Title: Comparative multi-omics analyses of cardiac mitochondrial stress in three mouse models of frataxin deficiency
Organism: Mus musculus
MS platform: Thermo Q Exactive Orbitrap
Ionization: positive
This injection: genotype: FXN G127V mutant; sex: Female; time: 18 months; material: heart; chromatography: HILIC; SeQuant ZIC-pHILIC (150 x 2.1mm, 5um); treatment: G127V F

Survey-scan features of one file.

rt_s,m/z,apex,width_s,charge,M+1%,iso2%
606,249.156,3.6e5,33,-,-,-
606,754.373,2.8e5,11,-,-,-
606,102.066,2.5e5,32,-,-,-
606,376.176,2.4e5,14,-,-,-
606,86.071,1.4e5,5,-,-,-
606,623.304,1.3e5,12,-,-,-
606,94.053,3.9e4,15,-,-,-
608,132.062,2.1e5,11,-,-,-
608,127.032,1.6e5,18,-,-,-
608,129.102,1.3e5,22,-,-,-
608,112.039,1.0e5,8,-,-,-
608,367.066,5.2e4,13,-,-,-
608,760.219,4.7e4,8,-,-,-
609,82.053,3.3e5,111,-,-,-
609,161.092,1.5e5,10,-,-,-
609,679.338,1.0e5,10,-,-,-
610,190.130,3.7e5,12,-,-,-
610,176.041,1.7e5,10,-,-,-
610,177.124,1.4e5,13,-,-,-
610,420.152,1.1e5,6,-,-,-
610,207.078,9.9e4,18,-,-,-
610,645.285,8.5e4,5,-,-,-
610,307.110,8.1e4,8,-,-,-
610,89.071,7.3e4,6,-,-,-
611,112.051,4.0e5,35,-,-,-
611,383.147,2.9e5,6,-,-,-
611,232.092,2.8e5,18,-,-,-
611,124.087,2.7e5,7,-,-,-
611,170.033,2.5e5,31,-,-,-
611,139.018,1.9e5,17,-,-,-
611,184.090,1.8e5,18,-,-,-
611,91.052,1.2e5,18,-,-,-
611,456.162,9.9e4,5,-,-,-
611,176.092,9.5e4,25,-,-,-
611,154.005,9.2e4,16,-,-,-
611,325.154,9.0e4,12,-,-,-
611,117.066,7.4e4,18,-,-,-
611,457.168,7.0e4,7,-,-,-
613,200.041,2.0e5,6,-,-,-
613,277.162,1.8e5,9,-,-,-
613,213.072,1.4e5,10,-,-,-
613,128.143,1.3e5,18,-,-,-
613,244.061,1.2e5,5,-,-,-
613,400.109,9.6e4,5,-,-,-
613,288.087,9.3e4,7,-,-,-
613,166.055,8.3e4,11,-,-,-
613,201.117,7.6e4,16,-,-,-
613,258.076,7.4e4,6,-,-,-
613,331.110,5.1e4,5,-,-,-
613,84.057,3.5e4,9,-,-,-
614,287.146,2.9e5,11,-,-,-
614,229.155,2.1e5,21,-,-,-
614,160.133,2.0e5,17,-,-,-
614,140.011,1.8e5,12,-,-,-
614,156.070,1.7e5,10,-,-,-
614,291.022,1.6e5,5,-,-,-
614,203.114,1.6e5,11,-,-,-
614,272.017,1.2e5,15,-,-,-
614,173.021,1.1e5,11,-,-,-
614,227.223,1.0e5,13,-,-,-
614,229.050,9.1e4,6,-,-,-
614,188.102,7.4e4,6,-,-,-
614,238.067,6.8e4,5,-,-,-
614,116.107,6.2e4,10,-,-,-
615,146.165,4.2e5,13,-,-,-
615,114.063,2.9e5,11,-,-,-
615,104.107,2.7e5,17,-,-,-
615,215.223,2.4e5,16,-,-,-
615,105.042,2.2e5,16,-,-,-
615,158.165,1.9e5,11,-,-,-
615,180.087,1.3e5,13,-,-,-
615,234.077,1.2e5,7,-,-,-
615,230.027,1.2e5,5,-,-,-
615,131.118,8.4e4,11,-,-,-
615,336.105,7.7e4,5,-,-,-
615,195.123,7.7e4,11,-,-,-
615,155.082,7.4e4,10,-,-,-
615,162.076,7.2e4,10,-,-,-
615,98.984,6.7e4,5,-,-,-
615,294.228,6.6e4,10,-,-,-
615,106.086,6.4e4,4,-,-,-
615,344.168,6.3e4,7,-,-,-
615,164.144,5.3e4,10,-,-,-
615,85.028,5.1e4,12,-,-,-
615,159.100,4.0e4,10,-,-,-
616,124.087,3.6e5,17,-,-,-
616,157.074,2.9e5,13,-,-,-
616,169.986,2.6e5,4,-,-,-
616,356.078,1.4e5,6,-,-,-
616,168.123,8.1e4,12,-,-,-
616,99.055,7.4e4,20,-,-,-
616,169.097,7.3e4,7,-,-,-
616,251.185,7.2e4,23,-,-,-
616,100.039,7.0e4,9,-,-,-
616,103.087,6.8e4,16,-,-,-
616,183.062,6.5e4,13,-,-,-
616,118.065,5.5e4,7,-,-,-
616,147.055,5.2e4,10,-,-,-
616,176.071,4.9e4,9,-,-,-
616,105.074,4.3e4,11,-,-,-
616,150.091,4.3e4,6,-,-,-
617,153.033,2.3e5,15,-,-,-
617,160.108,1.8e5,13,-,-,-
617,322.107,1.2e5,10,-,-,-
617,246.181,1.0e5,10,-,-,-
617,127.062,9.7e4,23,-,-,-
617,203.223,9.1e4,11,-,-,-
617,337.100,8.1e4,5,-,-,-
617,128.082,7.9e4,9,-,-,-
617,327.008,6.9e4,19,-,-,-
617,127.050,6.4e4,7,-,-,-
617,186.185,6.2e4,16,-,-,-
617,112.087,5.7e4,11,-,-,-
617,163.116,5.4e4,7,-,-,-
617,166.098,5.3e4,10,-,-,-
617,136.039,5.1e4,5,-,-,-
617,164.136,5.0e4,9,-,-,-
617,143.118,4.9e4,7,-,-,-
617,114.079,4.6e4,9,-,-,-
617,145.097,4.3e4,6,-,-,-
619,523.049,3.7e5,12,-,-,-
619,773.077,3.3e5,8,1,23,37
619,204.123,3.3e5,22,-,-,-
619,227.125,2.3e5,10,-,-,-
619,465.099,2.3e5,7,-,-,-
619,507.121,1.1e5,6,-,-,-
619,230.140,1.1e5,12,-,-,-
619,199.039,8.4e4,13,-,-,-
619,612.082,8.0e4,5,-,-,-
619,360.056,6.6e4,7,-,-,-
619,164.092,6.3e4,5,-,-,-
619,249.145,5.4e4,7,-,-,-
619,194.103,4.7e4,6,-,-,-
619,225.196,4.3e4,11,-,-,-
619,185.092,4.3e4,12,-,-,-
619,229.130,4.1e4,7,-,-,-
619,244.166,3.7e4,6,-,-,-
620,610.086,2.3e5,8,-,-,-
620,735.100,1.7e5,5,-,-,-
620,230.186,1.5e5,10,-,-,-
620,245.080,1.1e5,7,-,-,-
620,860.114,1.1e5,6,-,-,-
620,185.056,9.8e4,11,-,-,-
620,208.075,9.5e4,21,-,-,-
620,249.110,8.3e4,10,-,-,-
620,358.197,7.6e4,7,-,-,-
620,165.114,7.1e4,6,-,-,-
620,186.034,6.2e4,7,-,-,-
620,82.048,6.2e4,12,-,-,-
620,239.139,6.1e4,6,-,-,-
620,536.165,5.9e4,24,-,-,-
620,103.131,5.6e4,15,-,-,-
620,198.124,5.3e4,7,-,-,-
620,181.097,5.0e4,13,-,-,-
620,282.118,4.9e4,7,-,-,-
620,201.124,4.1e4,7,-,-,-
621,259.093,3.2e5,8,-,-,-
621,189.124,2.0e5,12,-,-,-
621,648.064,1.2e5,9,-,-,-
621,184.097,1.2e5,7,-,-,-
621,171.095,1.2e5,16,-,-,-
621,114.055,1.0e5,14,-,-,-
621,115.095,9.7e4,22,-,-,-
621,144.982,9.0e4,10,-,-,-
621,170.092,8.9e4,10,-,-,-
621,164.071,8.8e4,17,-,-,-
621,159.157,8.2e4,7,-,-,-
621,190.107,8.2e4,11,-,-,-
621,279.093,8.0e4,10,-,-,-
621,241.228,6.1e4,15,-,-,-
621,172.170,5.8e4,9,-,-,-
621,192.087,5.0e4,5,-,-,-
622,219.098,2.1e5,8,-,-,-
622,231.134,1.5e5,10,-,-,-
622,189.031,1.5e5,11,-,-,-
622,139.050,1.5e5,16,-,-,-
622,92.016,1.4e5,12,-,-,-
622,398.021,1.3e5,14,-,-,-
622,120.056,9.3e4,12,-,-,-
622,229.118,9.0e4,13,-,-,-
622,252.144,7.6e4,11,-,-,-
622,161.071,7.3e4,12,-,-,-
623,485.071,3.5e5,12,-,-,-
623,330.010,2.7e5,24,-,-,-
623,413.998,2.5e5,20,-,-,-
623,287.049,2.0e5,17,-,-,-
623,117.102,7.0e4,16,-,-,-
625,126.006,3.7e5,7,-,-,-
625,349.118,3.1e5,8,-,-,-
625,697.102,2.8e5,9,2,71,-
625,126.066,1.5e5,6,-,-,-
625,392.288,1.4e5,12,-,-,-
625,770.119,1.4e5,5,-,-,-
625,119.090,1.3e5,14,-,-,-
625,213.160,1.1e5,11,-,-,-
625,125.995,1.0e5,7,-,-,-
625,705.615,6.7e4,6,-,-,-
626,230.045,3.5e5,11,-,-,-
626,895.135,2.9e5,9,-,-,-
626,202.123,2.7e5,163,-,-,-
626,172.153,2.5e5,446,-,-,-
626,88.076,1.9e5,26,-,-,-
626,394.079,1.8e5,13,-,-,-
626,270.010,1.7e5,13,-,-,-
626,100.112,1.5e5,9,-,-,-
626,329.005,7.4e4,16,-,-,-
626,218.102,6.6e4,18,-,-,-
627,168.048,2.8e5,16,-,-,-
627,380.112,2.7e5,13,-,-,-
627,314.032,1.8e5,12,-,-,-
627,306.155,1.8e5,9,-,-,-
627,255.028,1.6e5,14,-,-,-
627,171.138,1.6e5,9,-,-,-
627,345.078,5.7e4,9,-,-,-
628,167.056,3.0e5,12,-,-,-
628,128.046,2.4e5,36,-,-,-
628,505.059,2.3e5,7,-,-,-
628,130.061,2.2e5,21,-,-,-
628,150.084,2.1e5,16,-,-,-
629,630.074,3.0e5,12,-,-,-
629,395.074,2.4e5,6,-,-,-
629,769.122,2.2e5,7,-,-,-
629,525.120,2.0e5,13,-,-,-
629,960.672,1.9e5,7,-,-,-
629,174.128,1.7e5,72,-,-,-
629,179.064,1.7e5,41,-,-,-
629,447.347,1.6e5,16,-,-,-
630,149.038,4.1e5,18,-,-,-
630,111.055,3.7e5,450,-,-,-
630,190.119,2.8e5,7,-,-,-
630,144.046,2.4e5,15,-,-,-
630,128.013,2.1e5,11,-,-,-
630,122.096,1.8e5,20,-,-,-
630,71.902,1.8e5,8,-,-,-
630,880.104,9.0e4,8,-,-,-
630,835.656,7.2e4,7,-,-,-
632,504.064,3.6e5,11,-,-,-
632,126.009,3.4e5,14,-,-,-
632,130.022,2.8e5,13,-,-,-
632,144.048,1.9e5,16,-,-,-
632,75.031,7.2e4,14,-,-,-
633,239.081,2.4e5,13,-,-,-
633,793.204,1.9e5,14,-,-,-
633,85.793,4.8e4,8,-,-,-
634,543.175,3.9e5,12,1,16,-
634,125.986,3.1e5,5,-,-,-
634,137.046,2.5e5,79,-,-,-
634,228.232,1.6e5,70,-,-,-
634,86.096,1.5e5,55,-,-,-
634,80.049,8.5e4,44,-,-,-
635,126.005,3.2e5,7,-,-,-
635,290.135,2.9e5,13,-,-,-
635,213.142,2.5e5,18,-,-,-
635,260.135,2.4e5,12,-,-,-
635,668.189,2.2e5,11,-,-,-
635,126.041,2.1e5,15,-,-,-
635,229.228,1.8e5,29,-,-,-
635,151.086,1.7e5,7,-,-,-
635,79.029,1.5e5,9,-,-,-
635,127.061,1.5e5,9,-,-,-
635,100.051,1.4e5,32,-,-,-
635,314.032,6.2e4,7,-,-,-
636,86.060,2.3e5,28,-,-,-
636,959.671,2.0e5,13,-,-,-
636,112.039,1.7e5,12,-,-,-
636,574.095,1.6e5,11,-,-,-
636,139.086,1.5e5,11,-,-,-
636,85.052,7.9e4,15,-,-,-
636,102.074,7.3e4,9,-,-,-
636,292.103,6.3e4,9,-,-,-
638,384.089,3.1e5,13,-,-,-
638,130.061,2.2e5,7,-,-,-
638,139.018,1.6e5,8,-,-,-
638,149.077,1.5e5,7,-,-,-
638,118.065,1.3e5,8,-,-,-
638,226.050,1.2e5,6,-,-,-
638,120.056,9.2e4,6,-,-,-
639,146.166,2.7e5,18,-,-,-
639,138.066,2.2e5,35,-,-,-
639,310.038,1.7e5,8,-,-,-
639,140.002,1.4e5,6,-,-,-
639,173.081,9.7e4,8,-,-,-
639,279.093,9.5e4,38,-,-,-
639,593.416,3.7e4,7,-,-,-
640,114.072,1.8e5,14,-,-,-
640,199.181,1.4e5,76,-,-,-
640,310.114,1.3e5,9,-,-,-
640,274.092,1.3e5,15,-,-,-
640,267.076,1.1e5,10,-,-,-
640,117.102,7.5e4,5,-,-,-
641,291.119,3.4e5,14,-,-,-
641,773.077,3.2e5,8,-,-,-
641,140.002,1.5e5,112,-,-,-
641,359.193,1.4e5,11,-,-,-
641,116.143,1.2e5,81,-,-,-
641,150.058,1.1e5,25,-,-,-
641,223.058,1.0e5,5,-,-,-
641,294.060,9.0e4,8,-,-,-
641,148.097,8.0e4,21,-,-,-
641,108.081,4.0e4,58,-,-,-
641,470.154,2.9e4,6,-,-,-
642,204.123,2.1e5,66,-,-,-
642,229.155,1.6e5,33,-,-,-
642,99.055,1.3e5,28,-,-,-
642,166.052,1.2e5,18,-,-,-
642,419.088,9.6e4,6,-,-,-
642,358.197,9.5e4,13,-,-,-
642,435.053,8.9e4,11,-,-,-
642,229.067,8.8e4,11,-,-,-
642,794.131,8.6e4,11,-,-,-
642,182.081,8.0e4,11,-,-,-
642,227.061,7.3e4,27,-,-,-
642,333.086,7.1e4,23,-,-,-
642,775.073,5.9e4,6,-,-,-
642,154.005,5.3e4,8,-,-,-
643,198.124,3.8e5,14,-,-,-
643,201.054,1.9e5,10,-,-,-
643,114.071,1.9e5,30,-,-,-
643,158.165,1.6e5,30,-,-,-
643,114.063,1.4e5,16,-,-,-
643,544.103,1.4e5,10,-,-,-
643,633.120,1.2e5,6,-,-,-
643,215.223,9.9e4,28,-,-,-
643,810.133,9.0e4,32,-,-,-
643,160.097,6.9e4,21,-,-,-
643,491.208,5.6e4,5,-,-,-
643,187.108,5.1e4,8,-,-,-
645,508.105,1.6e5,7,-,-,-
645,143.082,1.0e5,25,-,-,-
645,106.086,9.3e4,20,-,-,-
645,73.900,7.4e4,13,-,-,-
645,345.139,7.4e4,11,-,-,-
645,758.222,6.8e4,35,-,-,-
645,362.166,5.4e4,10,-,-,-
645,259.191,5.0e4,10,-,-,-
646,914.147,3.1e5,8,1,45,-
646,258.075,1.8e5,10,-,-,-
646,130.061,1.4e5,19,-,-,-
646,288.119,1.0e5,13,-,-,-
646,147.124,9.4e4,8,-,-,-
646,213.160,8.8e4,34,-,-,-
646,147.091,8.7e4,7,-,-,-
646,183.061,5.5e4,8,-,-,-
646,247.129,5.3e4,8,-,-,-
646,291.155,4.4e4,8,-,-,-
647,73.788,3.5e5,6,-,-,-
647,273.108,1.8e5,13,-,-,-
647,358.164,1.7e5,16,-,-,-
647,367.121,1.7e5,13,-,-,-
647,187.072,1.4e5,8,-,-,-
647,225.072,1.1e5,48,-,-,-
647,936.127,1.0e5,7,-,-,-
647,133.055,1.0e5,5,-,-,-
647,333.177,9.5e4,7,-,-,-
647,225.054,7.7e4,12,-,-,-
647,183.087,6.8e4,11,-,-,-
647,239.128,6.1e4,8,-,-,-
647,228.098,6.0e4,7,-,-,-
647,279.130,5.7e4,6,-,-,-
647,120.081,5.7e4,25,-,-,-
647,169.986,4.9e4,5,-,-,-
647,854.159,4.8e4,11,-,-,-
647,296.023,4.4e4,6,-,-,-
647,832.241,4.4e4,12,-,-,-
648,304.096,2.9e5,11,-,-,-
648,170.058,2.3e5,16,-,-,-
648,160.133,1.5e5,24,-,-,-
648,230.096,1.3e5,15,-,-,-
648,134.058,1.2e5,11,-,-,-
648,158.081,1.1e5,36,-,-,-
648,180.045,1.1e5,27,-,-,-
648,74.024,9.3e4,10,-,-,-
648,161.071,9.1e4,22,-,-,-
648,132.072,8.4e4,21,-,-,-
648,131.162,7.9e4,408,-,-,-
648,140.082,6.8e4,8,-,-,-
648,144.102,6.2e4,25,-,-,-
648,304.150,6.2e4,13,-,-,-
648,201.124,5.7e4,19,-,-,-
648,123.059,5.5e4,13,-,-,-
648,115.050,5.2e4,29,-,-,-
648,225.087,5.2e4,8,-,-,-
648,373.322,4.7e4,11,-,-,-
648,179.082,3.9e4,7,-,-,-
650,811.113,1.9e5,12,1,27,-
650,675.102,1.8e5,11,1,47,-
650,233.113,1.6e5,10,-,-,-
650,204.134,1.0e5,17,-,-,-
650,214.099,9.5e4,17,-,-,-
650,186.087,7.6e4,19,-,-,-
650,322.107,5.0e4,10,-,-,-
650,124.052,5.0e4,7,-,-,-
650,248.035,4.7e4,8,-,-,-
650,321.123,4.2e4,7,-,-,-
650,176.082,4.2e4,6,-,-,-
650,332.148,4.1e4,8,-,-,-
651,542.069,3.8e5,12,1,24,-
651,266.123,2.7e5,13,-,-,-
651,73.901,1.9e5,11,-,-,-
651,155.043,1.8e5,13,-,-,-
